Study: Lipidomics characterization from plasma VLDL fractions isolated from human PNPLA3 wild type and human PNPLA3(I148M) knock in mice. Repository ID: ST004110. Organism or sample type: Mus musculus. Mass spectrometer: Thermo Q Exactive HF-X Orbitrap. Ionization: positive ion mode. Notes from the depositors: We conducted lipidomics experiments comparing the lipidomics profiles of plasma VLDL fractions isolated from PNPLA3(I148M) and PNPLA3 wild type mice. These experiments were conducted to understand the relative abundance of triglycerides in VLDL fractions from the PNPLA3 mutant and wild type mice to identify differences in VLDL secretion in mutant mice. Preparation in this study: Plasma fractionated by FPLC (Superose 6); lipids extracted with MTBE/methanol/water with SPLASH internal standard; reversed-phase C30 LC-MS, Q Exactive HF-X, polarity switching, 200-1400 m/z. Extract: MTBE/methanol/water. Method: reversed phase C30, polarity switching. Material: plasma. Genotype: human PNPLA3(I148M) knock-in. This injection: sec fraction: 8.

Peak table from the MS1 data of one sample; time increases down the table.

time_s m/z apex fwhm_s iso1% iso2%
1056 204.1241 1.1e5 32 - -
1057 252.1811 1.7e5 266 - -
1057 261.2424 1.1e5 21 - -
1057 413.3238 1.5e5 69 - -
1057 212.1757 1.4e5 26 - -
1057 668.6181 1.3e5 5 - -
1057 224.8379 1.2e5 38 - -
1057 506.5132 1.2e5 10 - -
1057 337.1983 1.1e5 11 - -
1058 263.1494 1.7e5 27 - -
1058 246.1204 1.4e5 60 - -
1058 301.1260 1.1e5 15 - -
1058 430.3643 1.1e5 14 - -
1058 210.0852 1.1e5 6 - -
1059 222.1349 1.5e5 66 - -
1059 589.6036 1.2e5 18 - -
1060 522.5078 1.1e5 39 - -
1061 419.3148 8.9e4 5 - -
1062 919.8811 1.8e5 8 - -
1062 751.6326 1.2e5 18 - -
1063 541.4511 1.4e5 28 - -
1063 1000.9028 1.2e5 4 - -
1063 286.2377 1.0e5 10 - -
1063 360.3236 9.5e4 5 - -
1064 329.1569 1.3e5 14 - -
1064 279.1576 1.2e5 25 - -
1064 716.5526 1.0e5 18 - -
1064 238.1662 9.8e4 6 - -
1064 313.1983 1.9e5 334 - -
1064 496.3849 1.4e5 4 - -
1065 432.2382 1.4e5 27 - -
1065 266.1475 1.4e5 56 - -
1065 759.6743 1.2e5 16 - -
1065 320.2559 1.1e5 11 - -
1066 209.1648 1.3e5 8 - -
1066 392.2878 1.2e5 17 - -
1066 321.2642 1.2e5 31 - -
1066 341.1117 9.8e4 14 - -
1067 814.7157 1.3e5 5 - -
1067 965.8651 1.3e5 7 - -
1067 335.2190 1.2e5 21 - -
1067 243.0194 1.1e5 12 - -
1067 723.5155 1.1e5 11 - -
1067 278.2690 1.0e5 8 - -
1067 466.3754 9.9e4 15 - -
1068 987.8463 1.6e5 7 - -
1068 278.1601 1.3e5 55 - -
1068 503.4939 1.3e5 111 - -
1068 315.1225 1.2e5 18 - -
1068 264.1811 1.1e5 14 - -
1069 665.5996 1.7e5 31 - -
1069 343.2458 1.2e5 14 - -
1069 703.5403 1.1e5 9 - -
1069 293.1969 1.0e5 8 - -
1070 295.1878 2.4e5 573 - -
1070 633.6299 1.3e5 26 - -
1070 341.2299 1.2e5 56 - -
1070 419.3151 1.1e5 11 - -
1071 271.1764 1.5e5 27 - -
1071 240.1900 1.3e5 41 - -
1071 341.1572 1.3e5 11 - -
1071 321.2038 1.3e5 11 - -
1071 476.3069 1.2e5 12 - -
1071 225.2074 9.5e4 9 - -
1072 203.1503 1.2e5 7 - -
1073 222.1714 1.1e5 12 - -
1073 261.2425 9.8e4 5 - -
1074 563.5336 3.3e5 123 43 -
1074 251.1253 1.4e5 8 - -
1074 496.3851 1.3e5 18 - -
1074 668.6177 1.1e5 25 - -
1074 667.6629 9.8e4 7 - -
1074 430.3644 9.5e4 8 - -
1075 267.1930 1.3e5 49 - -
1075 228.1170 1.2e5 13 - -
1075 278.2691 1.1e5 13 - -
1075 301.1263 1.1e5 6 - -
1075 256.0869 1.1e5 17 - -
1075 368.3159 1.1e5 12 - -
1075 210.0985 1.0e5 12 - -
1075 296.1709 9.1e4 5 - -
1076 429.3189 1.6e5 34 - -
1076 274.2015 1.4e5 46 - -
1076 333.2397 1.3e5 64 - -
1076 251.2230 1.3e5 42 - -
1076 732.5474 1.2e5 4 - -
1076 329.1571 1.2e5 24 - -
1076 286.2378 1.2e5 5 - -
1076 223.0700 1.2e5 10 - -
1076 369.2613 1.1e5 9 - -
1076 201.1234 1.1e5 11 - -
1076 790.5902 1.1e5 8 - -
1076 356.9093 9.3e4 5 - -
1077 265.1326 1.2e5 12 - -
1077 353.1935 1.1e5 11 - -
1078 1026.9330 1.7e5 5 - -
1078 294.2278 1.2e5 27 - -
1078 235.1915 1.2e5 41 - -
1078 353.2297 1.0e5 4 - -
1078 327.2018 9.7e4 7 - -
1078 204.1240 1.3e5 8 - -
1079 240.1899 1.1e5 6 - -
1080 323.2190 1.5e5 86 - -
1080 637.6250 1.5e5 111 - -
1080 321.2397 1.0e5 14 - -
1080 229.1913 1.0e5 5 - -
1081 217.1198 1.2e5 8 - -
1081 1071.9395 1.1e5 12 - -
1082 987.8464 1.5e5 4 - -
1082 281.1598 1.3e5 82 - -
1082 211.0928 1.2e5 8 - -
1082 338.1080 1.1e5 6 - -
1082 263.1493 1.0e5 6 - -
1082 360.3240 9.5e4 6 - -
1083 265.1326 1.1e5 7 - -
1083 801.4948 1.1e5 28 - -
1083 337.1604 1.0e5 8 - -
1084 497.4246 1.4e5 41 - -
1085 338.2175 1.4e5 19 - -
1085 419.3154 1.2e5 5 - -
1085 261.2425 1.1e5 5 - -
1086 381.1497 1.2e5 11 - -
1086 354.2852 9.4e4 5 - -
1087 249.1464 1.2e5 9 - -
1087 562.5756 1.1e5 5 - -
1087 483.2718 9.2e4 5 - -
1088 457.2774 2.4e5 454 - -
1088 740.5789 1.5e5 37 - -
1088 349.2344 1.2e5 19 - -
1088 264.1811 1.2e5 16 - -
1088 211.1440 1.1e5 11 - -
1089 413.3238 1.3e5 57 - -
1089 293.1970 1.1e5 15 - -
1090 714.6884 2.9e5 6 - -
1090 270.1559 1.2e5 23 - -
1090 267.1929 1.1e5 7 - -
1090 275.1465 1.0e5 14 - -
1090 321.2036 1.0e5 14 - -
1090 203.1504 9.7e4 11 - -
1090 667.6626 9.6e4 9 - -
1091 279.1440 1.4e5 16 - -
1091 365.1925 1.1e5 5 - -
1091 466.3756 1.1e5 12 - -
1092 360.3237 1.2e5 10 - -
1092 353.1932 1.1e5 17 - -
1093 744.6739 1.4e5 72 - -
1093 246.1203 1.4e5 6 - -
1093 549.5366 1.4e5 47 - -
1093 251.1254 1.2e5 11 - -
1093 210.0852 1.2e5 20 - -
1093 366.1396 1.1e5 9 - -
1094 277.2021 1.4e5 102 - -
1094 218.1081 1.2e5 10 - -
1094 476.3071 1.1e5 13 - -
1094 207.1493 1.4e5 49 - -
1094 263.1493 1.2e5 19 - -
1094 732.5478 1.2e5 19 - -
1094 562.5756 1.1e5 5 - -
1094 354.2850 1.0e5 7 - -
1095 535.5026 1.5e5 30 - -
1095 429.3189 1.5e5 88 - -
1095 278.2691 1.3e5 7 - -
1095 343.2457 1.2e5 28 - -
1095 319.2244 1.0e5 6 - -
1095 353.2298 9.9e4 6 - -
1096 605.5996 2.2e5 136 - -
1096 421.3521 1.8e5 190 - -
1096 333.2398 1.4e5 9 - -
1096 759.6739 1.3e5 12 - -
1096 430.3644 1.2e5 13 - -
1097 265.1324 1.1e5 7 - -
1098 378.3212 1.5e5 37 - -
1098 286.2377 1.3e5 27 - -
1098 706.5945 1.1e5 10 - -
1098 487.3610 1.1e5 10 - -
1098 242.0348 8.4e4 7 - -
1099 339.2140 1.5e5 20 - -
1099 210.0986 1.5e5 19 - -
1099 214.1802 1.4e5 29 - -
1099 281.2336 1.2e5 12 - -
1100 557.4460 1.2e5 16 - -
1101 274.2015 1.2e5 32 - -
1101 751.6326 1.2e5 7 - -
1101 250.1660 9.5e4 10 - -
1102 252.1811 1.8e5 113 - -
1102 305.1573 1.5e5 10 - -
1102 293.2087 1.5e5 79 - -
1102 304.1211 1.3e5 8 - -
1102 689.6440 1.3e5 37 - -
1102 409.3717 1.2e5 11 - -
1102 261.1962 1.1e5 10 - -
1102 240.1081 1.1e5 26 - -
1102 203.1504 1.1e5 14 - -
1102 279.1441 9.7e4 6 - -
1102 307.1880 9.6e4 8 - -
1102 233.1536 1.3e5 10 - -
1102 364.3055 1.1e5 32 - -
1102 243.0195 1.0e5 10 - -
1102 757.6935 9.1e4 13 - -
1103 534.5444 1.8e5 79 - -
